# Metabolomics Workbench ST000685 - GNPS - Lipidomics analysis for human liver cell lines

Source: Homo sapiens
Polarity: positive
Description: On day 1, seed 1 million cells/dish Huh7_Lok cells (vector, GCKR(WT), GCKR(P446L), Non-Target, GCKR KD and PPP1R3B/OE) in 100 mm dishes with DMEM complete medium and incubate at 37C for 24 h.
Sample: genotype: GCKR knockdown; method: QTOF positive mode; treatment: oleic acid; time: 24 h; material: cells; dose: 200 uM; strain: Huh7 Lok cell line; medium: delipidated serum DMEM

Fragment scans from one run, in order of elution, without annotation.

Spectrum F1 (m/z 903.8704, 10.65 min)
900.9100 4
886.7946 20
868.7833 2
632.5687 3
630.5537 21
629.5500 10
606.5466 6
605.5457 5
605.1667 7
604.9852 3
604.5368 100
603.5333 73
602.5230 3
578.5220 27
577.5187 16
576.5059 3
340.2932 2
339.2899 4
266.2562 2
265.2528 5

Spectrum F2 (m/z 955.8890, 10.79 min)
952.7943 2
952.7562 3
938.8271 58
937.8132 6
920.8135 10
682.5851 13
681.5839 5
658.5838 3
656.5698 75
655.5661 35
654.5551 5
653.5497 2
632.5702 100
631.5661 50
630.5524 18
629.5485 9
628.5386 26
627.5338 13
606.5517 3
604.5378 32
603.5347 17
602.5226 3
578.5223 17
577.5185 11
565.6463 4
564.6433 3
368.3239 3
367.3202 4
340.2931 4
339.2898 8
317.2828 3
290.2554 3
289.2523 7
272.2437 2
271.2411 5
205.1944 3

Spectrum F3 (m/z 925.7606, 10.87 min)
925.7646 100
922.8010 1
922.7430 1
909.7852 17
643.5641 1
627.5245 1
625.5052 1
605.5591 1
580.5212 1
579.5287 1

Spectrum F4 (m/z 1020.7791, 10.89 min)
1020.7807 100
1011.8421 9
1003.8759 3
1003.7565 4
962.8256 53
935.8019 17
723.6451 2
721.6141 3
695.6021 1
655.5634 1

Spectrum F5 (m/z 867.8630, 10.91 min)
580.5374 100
579.5338 70
253.2523 2

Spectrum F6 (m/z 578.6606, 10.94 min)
578.6593 100
564.6453 4

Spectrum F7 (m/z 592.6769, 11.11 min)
592.6744 100
590.7722 6
340.3933 2
284.3302 1

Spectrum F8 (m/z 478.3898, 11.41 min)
478.3882 83
167.9877 4
149.0233 9
88.1128 100

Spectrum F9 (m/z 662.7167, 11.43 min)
662.7160 100
660.5656 1
632.7019 2
607.3941 1
603.1399 1
602.9811 1
560.9271 1
543.9271 1
543.8971 3
542.9221 6
525.8958 7
524.9019 1
352.3929 1
338.3797 2

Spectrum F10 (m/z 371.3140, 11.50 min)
371.3153 60
355.2184 4
355.0701 100
288.9398 7
285.0094 21
281.0487 12
268.9766 4
268.2614 13
266.9977 65
265.0202 9
259.1898 14
250.9661 11
245.2288 4
241.1789 10
235.2313 3
207.0308 4
163.1410 5
162.1352 5
161.1322 4
149.1295 5
149.0423 5
148.1201 6
147.0643 25
135.1168 3
134.1035 5
129.0545 68
111.0445 14
109.1038 3
101.0631 7
95.0878 5
91.0557 4
73.0487 20
71.0867 4
69.0746 3
57.0706 3
55.0632 3

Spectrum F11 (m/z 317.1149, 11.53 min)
317.1142 100
282.2545 1
274.9782 6
258.9975 1
257.2458 1
256.9630 14
256.9325 3
227.1630 4
223.1151 2
222.8780 4
197.0139 1
174.0127 1
165.9785 1

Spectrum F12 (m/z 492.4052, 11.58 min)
492.4038 19
432.0894 9
149.0224 11
102.9706 2
102.1287 100
